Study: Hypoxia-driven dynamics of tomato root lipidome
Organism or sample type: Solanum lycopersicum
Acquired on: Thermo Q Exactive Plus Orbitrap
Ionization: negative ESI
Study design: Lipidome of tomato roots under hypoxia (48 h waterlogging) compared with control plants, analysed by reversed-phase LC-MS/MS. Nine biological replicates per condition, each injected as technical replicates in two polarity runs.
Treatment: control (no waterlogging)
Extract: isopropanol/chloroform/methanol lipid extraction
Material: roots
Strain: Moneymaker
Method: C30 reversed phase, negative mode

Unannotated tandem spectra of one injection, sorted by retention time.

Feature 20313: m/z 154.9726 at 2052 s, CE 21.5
mz;Relative intensity %
112.984;100
60.986;26
68.994;18
58.990;12
154.973;2
101.037;2
111.044;1

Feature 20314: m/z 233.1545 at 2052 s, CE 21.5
mz;Relative intensity %
233.153;100
138.999;28
201.940;18
200.939;17
112.984;11
188.942;6
70.890;5
159.893;5
158.892;5
157.885;4
200.866;4
201.864;3
158.883;2
137.003;2
83.049;2
70.894;2
100.924;1
200.124;1
158.931;1

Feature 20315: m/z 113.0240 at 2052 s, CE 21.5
mz;Relative intensity %
68.994;100
59.049;2

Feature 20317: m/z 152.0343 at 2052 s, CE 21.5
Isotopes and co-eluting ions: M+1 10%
mz;Relative intensity %
152.034;100
70.410;18
122.036;5
62.428;2
109.028;2
124.425;2
59.712;2

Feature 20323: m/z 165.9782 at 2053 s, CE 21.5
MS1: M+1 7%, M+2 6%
mz;Relative intensity %
165.978;100
134.006;1
57.975;1

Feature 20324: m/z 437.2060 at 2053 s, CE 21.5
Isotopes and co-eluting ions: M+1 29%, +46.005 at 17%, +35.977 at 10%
mz;Relative intensity %
112.984;100
68.994;10

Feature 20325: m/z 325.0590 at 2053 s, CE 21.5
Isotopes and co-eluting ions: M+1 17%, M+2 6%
mz;Relative intensity %
325.059;100
162.025;29
163.033;15
161.017;1
301.184;1
112.985;1
268.990;1
71.014;1

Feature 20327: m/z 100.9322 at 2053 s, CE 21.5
mz;Relative intensity %
100.932;100
57.033;4
58.008;3

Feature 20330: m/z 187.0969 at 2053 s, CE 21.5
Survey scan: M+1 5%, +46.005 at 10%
mz;Relative intensity %
187.097;100
125.096;50
159.893;40
158.892;31
143.898;22
142.897;18
99.925;10
115.920;7
100.932;5
59.012;3
112.984;3
143.107;3
116.927;3
129.936;3
126.100;3
84.937;2
175.941;2
129.055;2
125.059;2
100.850;2
112.917;2

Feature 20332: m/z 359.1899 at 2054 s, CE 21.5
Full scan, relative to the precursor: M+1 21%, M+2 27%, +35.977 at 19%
mz;Relative intensity %
233.166;100
112.984;72
295.182;45
182.967;38
240.959;33
124.882;29
149.012;28

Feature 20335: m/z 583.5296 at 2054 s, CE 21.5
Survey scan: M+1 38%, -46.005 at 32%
mz;Relative intensity %
583.529;100
491.485;4
133.068;4
91.021;3
144.922;3
413.008;2
128.903;2
338.273;2
288.892;2
63.035;1
89.027;1
81.019;1

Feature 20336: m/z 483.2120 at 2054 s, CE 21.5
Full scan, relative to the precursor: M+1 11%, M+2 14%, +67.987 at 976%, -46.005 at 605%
mz;Relative intensity %
158.976;100
112.984;61
115.920;40
59.012;20
130.986;16
75.994;15

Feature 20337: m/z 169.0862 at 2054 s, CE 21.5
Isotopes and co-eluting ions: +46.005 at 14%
mz;Relative intensity %
125.096;100
169.086;71
97.064;25
125.059;17
81.033;12
134.864;11
72.006;8
52.975;8

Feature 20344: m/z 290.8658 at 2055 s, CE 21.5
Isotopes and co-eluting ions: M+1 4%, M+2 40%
mz;Relative intensity %
258.876;100
164.888;11
112.984;2
290.867;2

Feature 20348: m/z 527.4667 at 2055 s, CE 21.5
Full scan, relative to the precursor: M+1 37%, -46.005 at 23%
mz;Relative intensity %
527.466;100
212.910;3
241.914;2
435.421;2
112.984;2
199.851;1
93.016;1
263.803;1
125.871;1
169.083;1

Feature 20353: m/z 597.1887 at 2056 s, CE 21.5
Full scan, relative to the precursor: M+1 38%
mz;Relative intensity %
158.975;100
115.919;50
112.984;21
100.932;21
133.068;7
505.501;7
91.021;5
510.564;5
486.169;5
144.163;5
290.192;5
402.658;5

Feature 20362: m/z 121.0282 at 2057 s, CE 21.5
mz;Relative intensity %
121.028;100
71.067;3
61.987;3
63.979;2
58.041;2
50.001;2

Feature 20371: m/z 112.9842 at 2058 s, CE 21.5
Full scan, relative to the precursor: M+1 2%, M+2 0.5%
mz;Relative intensity %
68.994;100
112.984;10
59.049;2

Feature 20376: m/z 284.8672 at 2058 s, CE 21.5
mz;Relative intensity %
252.877;100
158.889;10
112.984;5
252.856;2
284.868;2
63.884;1
75.007;1

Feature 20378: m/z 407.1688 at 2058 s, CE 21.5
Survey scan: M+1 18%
mz;Relative intensity %
112.984;100
68.994;7
156.146;3
52.981;3
129.035;3
225.800;3

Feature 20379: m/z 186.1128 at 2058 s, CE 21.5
mz;Relative intensity %
186.113;100
125.096;59
158.892;30
142.897;14
99.924;5
112.985;4
178.223;3

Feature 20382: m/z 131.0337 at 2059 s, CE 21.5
mz;Relative intensity %
87.043;100
85.064;43
131.034;37
99.925;28
113.925;18

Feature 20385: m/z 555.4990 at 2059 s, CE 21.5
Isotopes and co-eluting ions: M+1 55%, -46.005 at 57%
mz;Relative intensity %
555.498;100
91.021;3
463.454;2
133.068;2
112.984;1
66.923;1

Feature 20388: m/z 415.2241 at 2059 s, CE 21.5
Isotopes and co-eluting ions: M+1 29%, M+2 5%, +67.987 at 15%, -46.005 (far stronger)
mz;Relative intensity %
212.910;100
112.984;56
293.130;35
90.057;34
187.182;33
94.081;31
146.820;30
195.101;30

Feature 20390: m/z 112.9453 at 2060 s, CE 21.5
mz;Relative intensity %
68.994;100
59.049;2

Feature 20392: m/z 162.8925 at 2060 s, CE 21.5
mz;Relative intensity %
162.893;100
118.991;6
119.049;4
91.021;2
71.012;1
58.977;1
88.081;1
78.918;1

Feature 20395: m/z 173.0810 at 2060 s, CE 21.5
mz;Relative intensity %
173.081;100
111.080;41
112.984;14
71.103;13
156.894;8
59.012;6
76.957;6
129.091;5
111.044;4
127.111;4
129.054;3
78.953;3
125.060;3

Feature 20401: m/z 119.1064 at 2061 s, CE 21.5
mz;Relative intensity %
61.987;100
100.924;62
58.976;44
69.913;42

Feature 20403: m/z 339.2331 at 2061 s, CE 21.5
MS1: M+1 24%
mz;Relative intensity %
339.233;100
163.111;4

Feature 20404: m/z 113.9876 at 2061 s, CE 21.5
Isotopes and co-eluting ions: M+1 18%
mz;Relative intensity %
68.994;100
69.998;83
113.988;15
59.049;4
57.033;3
64.005;1
97.930;1
52.987;1
80.890;1

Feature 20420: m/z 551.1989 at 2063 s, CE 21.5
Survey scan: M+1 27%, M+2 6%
mz;Relative intensity %
112.984;100
68.994;12

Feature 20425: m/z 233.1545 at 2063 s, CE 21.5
mz;Relative intensity %
233.152;100
138.999;30
201.940;21
200.939;20
112.984;10
188.942;6
159.893;6
157.884;5
71.085;5
158.893;4
200.866;4
201.865;3
83.049;2
158.883;2
120.081;2
137.003;1
176.942;1
215.155;1
158.931;1
68.994;1
144.952;1

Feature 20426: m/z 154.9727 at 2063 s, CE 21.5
mz;Relative intensity %
112.984;100
60.986;28
68.994;18
58.990;11
154.973;4
101.037;2
111.044;1

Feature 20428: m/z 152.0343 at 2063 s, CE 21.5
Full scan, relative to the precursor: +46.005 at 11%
mz;Relative intensity %
152.034;100
70.890;13
70.894;5
122.036;5
65.039;2
63.031;2

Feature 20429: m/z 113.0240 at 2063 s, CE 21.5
mz;Relative intensity %
68.994;100
69.101;4
59.049;2

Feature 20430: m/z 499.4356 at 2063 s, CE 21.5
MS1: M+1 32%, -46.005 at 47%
mz;Relative intensity %
499.435;100
112.984;8
407.390;5
91.021;3
495.539;2
280.938;2
88.118;2
57.001;2

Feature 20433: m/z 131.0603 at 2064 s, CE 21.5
mz;Relative intensity %
131.060;100
87.044;33
85.064;12
113.925;7
64.093;5

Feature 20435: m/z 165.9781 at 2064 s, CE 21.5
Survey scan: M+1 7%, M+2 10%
mz;Relative intensity %
165.978;100
134.006;1
57.974;1

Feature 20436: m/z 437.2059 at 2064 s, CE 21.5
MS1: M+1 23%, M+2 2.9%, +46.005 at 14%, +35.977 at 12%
mz;Relative intensity %
112.984;100
68.994;10

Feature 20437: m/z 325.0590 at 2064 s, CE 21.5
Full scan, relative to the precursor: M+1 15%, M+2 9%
mz;Relative intensity %
325.059;100
162.025;26
163.033;15
112.984;1
138.892;1

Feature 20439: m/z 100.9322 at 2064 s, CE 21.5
mz;Relative intensity %
100.932;100
100.924;66
100.945;63
99.924;33
101.023;4

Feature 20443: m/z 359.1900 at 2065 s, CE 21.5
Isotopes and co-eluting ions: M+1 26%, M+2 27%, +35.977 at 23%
mz;Relative intensity %
112.984;100
233.165;98
295.181;53
114.931;27
192.810;26
144.964;26
213.028;25

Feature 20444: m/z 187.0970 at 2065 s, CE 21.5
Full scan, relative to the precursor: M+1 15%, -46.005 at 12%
mz;Relative intensity %
187.097;100
125.096;39
159.893;38
158.892;26
143.898;23
142.897;17
71.049;11
99.924;6
115.919;4
126.099;4
169.086;4
175.941;3
142.943;3
116.927;3
112.984;2
125.059;2
129.055;2
51.032;2
57.912;2

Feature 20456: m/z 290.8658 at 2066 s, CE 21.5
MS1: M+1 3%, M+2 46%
mz;Relative intensity %
258.876;100
164.888;12
290.866;3
112.985;2
258.905;2
258.818;1

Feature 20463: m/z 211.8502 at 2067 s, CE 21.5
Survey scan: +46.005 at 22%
mz;Relative intensity %
179.858;100
180.858;52
69.053;43
211.849;17
118.923;5
167.106;4
177.879;2
167.840;2
176.881;2
182.127;2

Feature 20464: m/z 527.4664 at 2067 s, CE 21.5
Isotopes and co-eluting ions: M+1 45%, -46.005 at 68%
mz;Relative intensity %
527.467;100
241.914;3
435.421;3
212.910;2
91.020;2
93.016;1
112.984;1
52.981;1
220.816;1
156.854;1
469.221;1

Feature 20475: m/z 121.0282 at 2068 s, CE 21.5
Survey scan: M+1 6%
mz;Relative intensity %
121.028;100
70.297;14
70.292;9
104.255;3
53.628;3
94.028;3
55.125;3
67.987;3
84.427;3
96.850;2
83.803;2
75.713;2
116.444;2

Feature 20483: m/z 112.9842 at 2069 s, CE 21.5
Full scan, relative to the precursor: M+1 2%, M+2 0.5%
mz;Relative intensity %
68.994;100
112.984;10
59.049;2

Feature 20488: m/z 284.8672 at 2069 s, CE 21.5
mz;Relative intensity %
252.877;100
158.890;10
112.984;7
284.867;6
252.899;2
158.879;2
129.897;2

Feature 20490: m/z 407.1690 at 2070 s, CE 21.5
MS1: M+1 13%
mz;Relative intensity %
112.984;100
68.994;4
137.030;3
51.935;2

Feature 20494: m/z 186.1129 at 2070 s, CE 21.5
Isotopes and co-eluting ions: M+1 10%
mz;Relative intensity %
186.113;100
125.096;53
158.892;26
142.897;16
99.924;4
69.995;3
78.078;2
52.907;2

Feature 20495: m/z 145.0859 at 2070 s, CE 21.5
mz;Relative intensity %
115.919;100
101.059;50
83.049;37
100.932;29
145.086;27
99.080;20
116.920;15
99.925;9
116.927;6
102.034;5
53.905;4
79.899;4

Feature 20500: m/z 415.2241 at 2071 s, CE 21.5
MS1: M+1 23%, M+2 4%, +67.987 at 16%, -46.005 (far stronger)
mz;Relative intensity %
112.984;100
213.912;86
153.829;74
143.941;72
86.984;67

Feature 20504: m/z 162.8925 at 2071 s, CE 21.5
mz;Relative intensity %
162.893;100
118.991;8
119.049;4
149.063;1
91.021;1
71.012;1
119.013;1
158.828;1
71.989;1

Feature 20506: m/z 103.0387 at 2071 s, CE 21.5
mz;Relative intensity %
57.033;100
59.049;28
103.038;17
61.987;8
63.883;4

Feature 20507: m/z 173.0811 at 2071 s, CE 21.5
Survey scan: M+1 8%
mz;Relative intensity %
173.081;100
111.080;46
112.984;19
78.953;12
59.012;11
156.894;7
76.957;6
127.111;6
129.090;5
155.886;4
57.033;4
129.054;4
129.878;4
89.023;4
150.053;3
142.975;3
120.932;3

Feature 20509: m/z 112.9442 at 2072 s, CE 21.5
mz;Relative intensity %
68.994;100
59.049;2

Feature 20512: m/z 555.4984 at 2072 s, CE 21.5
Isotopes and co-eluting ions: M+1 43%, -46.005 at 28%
mz;Relative intensity %
555.498;100
91.021;4
463.452;4
70.978;4
70.982;3
262.081;1

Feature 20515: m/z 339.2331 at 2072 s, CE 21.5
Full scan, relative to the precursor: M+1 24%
mz;Relative intensity %
339.233;100
163.111;3

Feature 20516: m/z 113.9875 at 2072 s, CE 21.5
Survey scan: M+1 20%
mz;Relative intensity %
68.994;100
69.998;88
113.988;18
59.049;5
57.033;5
97.930;2
67.883;1
53.037;1

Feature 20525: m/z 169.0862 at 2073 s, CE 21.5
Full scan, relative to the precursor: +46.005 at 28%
mz;Relative intensity %
125.096;100
169.086;56
70.962;34
125.060;15
97.064;11

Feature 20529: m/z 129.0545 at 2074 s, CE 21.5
mz;Relative intensity %
85.028;100
61.987;35
129.054;27

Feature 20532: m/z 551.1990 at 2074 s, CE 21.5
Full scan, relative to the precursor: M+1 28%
mz;Relative intensity %
112.984;100
68.994;11
